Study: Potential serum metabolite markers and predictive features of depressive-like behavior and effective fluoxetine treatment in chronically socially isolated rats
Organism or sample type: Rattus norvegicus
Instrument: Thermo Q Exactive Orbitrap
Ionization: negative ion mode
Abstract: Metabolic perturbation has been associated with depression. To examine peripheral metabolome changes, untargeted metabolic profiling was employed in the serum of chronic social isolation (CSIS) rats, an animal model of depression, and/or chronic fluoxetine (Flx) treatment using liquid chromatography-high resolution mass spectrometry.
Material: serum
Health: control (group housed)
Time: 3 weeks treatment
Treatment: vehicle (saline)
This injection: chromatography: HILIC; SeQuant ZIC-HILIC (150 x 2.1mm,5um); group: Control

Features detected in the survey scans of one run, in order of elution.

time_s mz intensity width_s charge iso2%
173 247.0281 1.1e5 16 - -
173 494.2586 9.0e4 13 1 -
173 255.9923 7.3e4 13 - -
173 226.0185 7.0e4 13 - -
173 246.9918 6.8e4 16 - -
173 736.4639 6.7e4 13 1 -
173 157.8731 6.2e4 49 - -
173 398.1013 6.2e4 20 - -
173 823.3940 4.3e4 13 - -
173 174.0415 3.3e4 26 - -
173 156.0313 1.8e4 13 - -
176 163.0411 5.4e5 13 1 -
176 133.0308 5.3e5 16 1 -
176 84.9517 4.4e5 10 - -
176 456.0606 3.3e5 16 1 -
176 178.0280 3.2e5 16 - -
176 164.0131 2.1e5 23 - -
176 593.3445 1.9e5 13 1 -
176 132.8691 1.9e5 45 - -
176 134.8664 1.4e5 42 - -
176 523.3276 1.0e5 16 1 -
176 68.2532 9.8e4 13 - -
176 208.0658 9.1e4 19 - -
176 229.0178 8.9e4 13 - -
176 149.0618 6.8e4 19 - -
176 166.0100 6.3e4 22 - -
176 136.8643 6.0e4 39 - -
176 263.0916 5.4e4 13 - -
176 96.9610 4.9e4 16 - -
176 531.1571 4.2e4 13 - -
176 472.1822 3.6e4 22 - -
176 82.0303 3.3e4 49 - -
176 292.1225 3.2e4 16 - -
176 223.0652 2.9e4 33 - -
176 231.0623 2.7e4 13 - -
176 165.0201 1.7e4 39 - -
180 160.0415 5.7e5 13 - -
180 179.0028 5.1e5 13 - -
180 187.0256 4.1e5 16 - -
180 128.0416 2.3e5 19 - -
